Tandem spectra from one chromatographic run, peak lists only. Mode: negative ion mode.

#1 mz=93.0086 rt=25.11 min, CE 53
(56.6892 57); (65.9987 65); (71.1818 60); (75.5071 72); (91.2454 72); (93.0103 100)

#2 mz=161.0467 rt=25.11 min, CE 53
(51.9040 43); (59.0137 79); (69.0423 47); (73.0298 100); (79.0702 48); (116.0634 48); (129.1566 71)

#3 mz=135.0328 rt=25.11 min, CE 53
(65.0146 43); (66.0101 14); (79.0341 8); (89.0256 32); (92.0263 100); (126.1597 9); (135.0325 69)

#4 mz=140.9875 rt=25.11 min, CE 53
(54.2438 54); (91.9915 100); (94.4728 62); (104.8576 72); (120.2656 79)

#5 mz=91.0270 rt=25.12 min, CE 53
(51.8134 100); (52.8252 90); (54.5202 93); (66.9931 99); (70.7311 100); (76.6367 87)

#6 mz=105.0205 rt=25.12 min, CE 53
(55.7938 7); (59.0138 100); (67.4781 9)

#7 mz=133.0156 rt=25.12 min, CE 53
(60.3270 15); (67.2949 17); (68.9959 100); (90.5982 17); (91.9909 17); (99.8169 15); (109.8004 16)

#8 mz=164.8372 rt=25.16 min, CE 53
(51.3154 6); (58.4483 7); (63.0676 6); (72.3753 7); (73.5282 7); (75.7701 7); (78.9597 12); (81.3056 8); (164.8373 100)

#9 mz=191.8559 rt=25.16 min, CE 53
(61.9883 100); (62.0403 3); (91.9888 5); (143.8658 6); (145.8637 61); (163.8740 37); (173.0288 5)

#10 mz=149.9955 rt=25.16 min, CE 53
(56.0188 68); (57.0787 72); (146.8863 81); (149.9955 100)

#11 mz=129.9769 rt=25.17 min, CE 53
(60.0256 2); (60.8856 2); (61.9883 100); (91.9925 3); (124.8392 3)

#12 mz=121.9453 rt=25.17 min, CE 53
(61.9884 100); (68.0051 7); (80.0789 7); (91.9916 24); (94.0309 15)

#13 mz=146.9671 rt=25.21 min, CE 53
(61.9883 100)

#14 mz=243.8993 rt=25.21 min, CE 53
(61.9883 100); (91.9893 3); (160.7975 3); (197.9080 3)

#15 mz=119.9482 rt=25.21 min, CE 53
(53.5137 3); (57.8932 3); (61.9883 100); (64.7038 3); (91.9902 4); (105.2484 4)

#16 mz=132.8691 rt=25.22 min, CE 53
(68.9958 83); (71.0138 14); (91.9906 21); (112.9874 30); (115.0049 16); (132.8690 100)

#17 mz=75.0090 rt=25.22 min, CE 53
(50.3818 8); (51.7097 9); (53.9078 7); (54.0559 8); (55.9040 9); (56.2508 8); (57.9460 8); (63.5527 8); (70.0467 9); (75.0089 100)

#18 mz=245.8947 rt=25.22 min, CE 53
(61.9884 100); (128.0480 1); (188.8418 2); (236.9812 1)

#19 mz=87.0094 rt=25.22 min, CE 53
(67.1126 85); (80.0598 96); (83.3086 91); (87.0091 100)

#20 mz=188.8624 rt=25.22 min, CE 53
(53.9010 6); (61.9884 100); (62.9853 8); (124.8926 23); (142.8694 32); (160.8799 14)

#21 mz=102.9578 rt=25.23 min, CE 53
(59.0138 84); (61.0803 68); (63.4974 74); (72.5465 97); (76.6206 79); (88.7711 100)

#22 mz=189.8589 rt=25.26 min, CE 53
(61.9883 100); (143.8664 59); (161.8770 39); (189.8591 7)

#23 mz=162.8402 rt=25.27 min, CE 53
(53.9588 2); (60.0797 2); (61.9884 12); (70.0565 2); (74.0309 2); (91.9905 4); (154.9594 2); (158.9182 2); (162.8404 100)

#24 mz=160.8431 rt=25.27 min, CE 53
(59.0138 2); (73.0297 2); (76.9372 2); (87.0571 2); (103.9856 2); (160.8434 100)

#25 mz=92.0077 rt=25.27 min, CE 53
(50.5754 81); (89.4576 100)

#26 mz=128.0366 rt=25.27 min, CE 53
(50.6477 11); (58.9294 9); (128.0366 100)

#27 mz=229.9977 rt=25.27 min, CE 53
(61.0600 5); (63.8929 5); (68.9958 100); (69.9994 24); (112.9870 14); (113.9906 17); (161.8135 7); (183.9945 7)

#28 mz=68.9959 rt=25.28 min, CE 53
(59.9131 99); (67.4053 100)

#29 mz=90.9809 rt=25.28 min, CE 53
(53.7056 89); (61.0211 100)

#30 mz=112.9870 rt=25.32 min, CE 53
(68.9958 100); (112.9870 3)

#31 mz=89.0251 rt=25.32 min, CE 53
(61.0577 2); (71.0138 3); (78.9328 2); (89.0251 100)

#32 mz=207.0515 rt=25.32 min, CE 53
(61.9884 79); (73.0297 100); (101.0256 51); (106.9929 43); (131.9949 38); (161.0473 58); (186.8908 33)

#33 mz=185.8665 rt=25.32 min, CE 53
(57.9757 12); (61.9884 100); (67.0830 6); (139.8743 63); (157.8842 35)

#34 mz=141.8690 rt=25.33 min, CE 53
(62.9527 74); (65.9044 96); (88.9310 92); (91.9941 87); (132.1598 99); (141.8699 100)

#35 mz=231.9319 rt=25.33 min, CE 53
(58.0208 7); (61.9883 100); (89.0467 8); (91.9911 12); (99.9271 19)

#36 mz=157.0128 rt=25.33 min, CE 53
(50.8984 34); (68.9236 43); (89.0252 100); (91.9920 58)

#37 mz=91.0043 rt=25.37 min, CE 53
(55.5662 100); (58.5199 98); (61.1779 95); (79.9845 91)

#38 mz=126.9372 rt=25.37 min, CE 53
(82.9466 100); (93.8753 9); (117.1405 8)

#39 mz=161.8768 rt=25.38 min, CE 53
(77.9452 11); (91.9886 18); (91.9937 19); (115.0170 12); (143.8661 100); (161.8772 65)

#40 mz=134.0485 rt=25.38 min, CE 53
(92.0261 22); (107.0378 35); (119.9676 17); (134.0483 100)

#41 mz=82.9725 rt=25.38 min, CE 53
(53.3464 91); (66.8944 90); (75.8598 93); (79.5582 100)

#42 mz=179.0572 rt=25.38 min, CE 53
(59.0137 90); (71.0141 60); (77.8885 57); (84.1195 55); (84.9912 100); (91.9907 86); (124.1514 64); (133.0216 67)

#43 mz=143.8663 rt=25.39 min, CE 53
(70.0649 82); (106.0399 79); (124.1516 88); (138.8219 100)

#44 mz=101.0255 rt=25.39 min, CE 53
(54.8473 68); (59.9268 66); (65.8243 88); (72.2977 75); (91.9895 100)

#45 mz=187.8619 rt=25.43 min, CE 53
(61.9883 100); (141.8694 68); (159.8800 46); (187.8620 7)

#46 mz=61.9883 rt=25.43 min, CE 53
(61.9883 100)

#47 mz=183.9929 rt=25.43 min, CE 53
(57.9756 16); (68.9958 100); (69.9992 43); (71.9486 6); (112.9868 8); (113.9904 22)

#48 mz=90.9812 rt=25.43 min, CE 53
(50.8794 83); (55.0404 96); (75.3267 100)

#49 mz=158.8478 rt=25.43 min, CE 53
(84.0470 21); (91.9912 39); (139.9755 25); (158.8482 100)

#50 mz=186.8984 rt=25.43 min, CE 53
(61.9883 100); (67.9700 3); (74.0644 4); (76.9424 3); (87.9280 4); (91.9902 5); (122.8958 41); (186.8992 10)

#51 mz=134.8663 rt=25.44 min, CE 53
(57.0215 10); (65.0145 39); (66.0097 16); (81.1021 10); (89.0251 21); (91.9909 23); (92.0261 100); (134.8668 99)

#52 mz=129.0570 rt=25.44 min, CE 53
(73.8081 15); (74.2340 15); (74.3663 17); (84.9436 100); (85.0300 16); (90.4631 16); (105.3660 19); (108.3809 15); (118.4064 16)

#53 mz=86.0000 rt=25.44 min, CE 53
(77.7132 25); (86.0002 100)

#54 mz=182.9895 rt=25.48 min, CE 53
(68.9958 100); (112.9871 27)

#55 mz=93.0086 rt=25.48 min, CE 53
(58.7628 45); (61.4456 49); (65.0146 86); (68.6157 44); (93.0102 100)

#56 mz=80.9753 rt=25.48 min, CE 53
(51.1930 83); (51.3498 87); (69.2849 100)

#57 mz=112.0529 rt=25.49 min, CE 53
(52.0349 8); (60.2329 8); (61.3911 10); (112.0530 100)

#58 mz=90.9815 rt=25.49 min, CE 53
(69.2904 81); (76.0993 87); (86.7383 100)

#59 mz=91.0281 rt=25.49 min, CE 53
(51.4712 64); (57.1999 77); (63.4412 74); (76.7750 100)

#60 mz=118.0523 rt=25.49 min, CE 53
(57.7367 93); (63.8348 75); (68.6609 76); (74.0254 100); (87.4025 88); (87.4079 90); (91.9896 99); (104.6300 83)

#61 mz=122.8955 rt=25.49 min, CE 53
(52.5565 61); (52.6416 62); (55.8947 65); (73.7258 100); (80.9528 81); (84.9720 71); (86.6761 83); (104.2181 78); (111.1845 79)

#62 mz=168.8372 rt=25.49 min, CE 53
(50.1479 28); (51.7099 29); (54.6800 24); (61.9884 76); (62.4393 30); (71.4758 31); (91.9893 46); (122.8964 100); (163.4551 30)

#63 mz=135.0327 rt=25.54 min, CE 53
(65.0145 43); (66.0098 13); (89.0251 33); (92.0262 100); (106.0300 10); (125.8672 9); (135.0329 71)

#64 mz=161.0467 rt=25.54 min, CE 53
(73.0296 100); (91.9923 57); (107.9519 53); (146.1212 59)

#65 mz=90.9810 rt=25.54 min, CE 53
(53.1232 92); (58.7833 85); (72.9827 89); (73.9135 100)

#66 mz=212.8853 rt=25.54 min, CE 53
(61.9884 76); (91.9893 11); (91.9942 10); (104.9640 7); (120.9003 100); (137.0044 7); (177.9047 9); (184.9036 14)

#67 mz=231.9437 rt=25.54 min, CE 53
(61.9884 100); (91.9922 5); (96.0293 5); (99.9273 11); (160.9596 6)

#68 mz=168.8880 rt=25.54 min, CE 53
(61.9884 85); (67.9533 41); (91.9915 39); (119.0999 40); (122.8955 100); (137.0799 44); (163.8671 47)

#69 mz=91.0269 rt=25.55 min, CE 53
(51.3948 67); (72.9934 100)

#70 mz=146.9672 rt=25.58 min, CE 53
(61.9884 100)

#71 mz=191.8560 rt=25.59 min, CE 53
(57.7592 3); (61.4398 3); (61.9883 100); (62.6146 3); (69.6882 3); (80.3377 4); (82.7662 3); (145.8635 56); (163.8739 43); (169.4672 4)

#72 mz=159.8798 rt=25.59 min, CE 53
(59.0913 9); (61.9884 78); (77.9756 9); (129.1344 11); (141.8695 100); (159.8801 96)

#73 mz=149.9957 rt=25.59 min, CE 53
(60.0780 41); (91.9882 47); (91.9932 100); (128.0919 44); (149.9964 82)

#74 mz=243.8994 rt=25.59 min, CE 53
(61.9883 100); (89.9267 3); (109.0928 4); (180.2103 3); (226.1311 4)

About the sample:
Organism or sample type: Mus musculus
Mass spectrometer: Thermo Q Exactive Orbitrap
Preparation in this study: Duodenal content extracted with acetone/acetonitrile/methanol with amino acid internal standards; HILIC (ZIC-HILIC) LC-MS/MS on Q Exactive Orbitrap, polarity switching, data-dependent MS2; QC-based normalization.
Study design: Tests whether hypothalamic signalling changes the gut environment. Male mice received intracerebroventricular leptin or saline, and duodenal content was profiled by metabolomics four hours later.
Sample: material: duodenum intestinal content; treatment: vehicle (saline); time: 4 h after injection; treatment group: Vehicle
Dataset: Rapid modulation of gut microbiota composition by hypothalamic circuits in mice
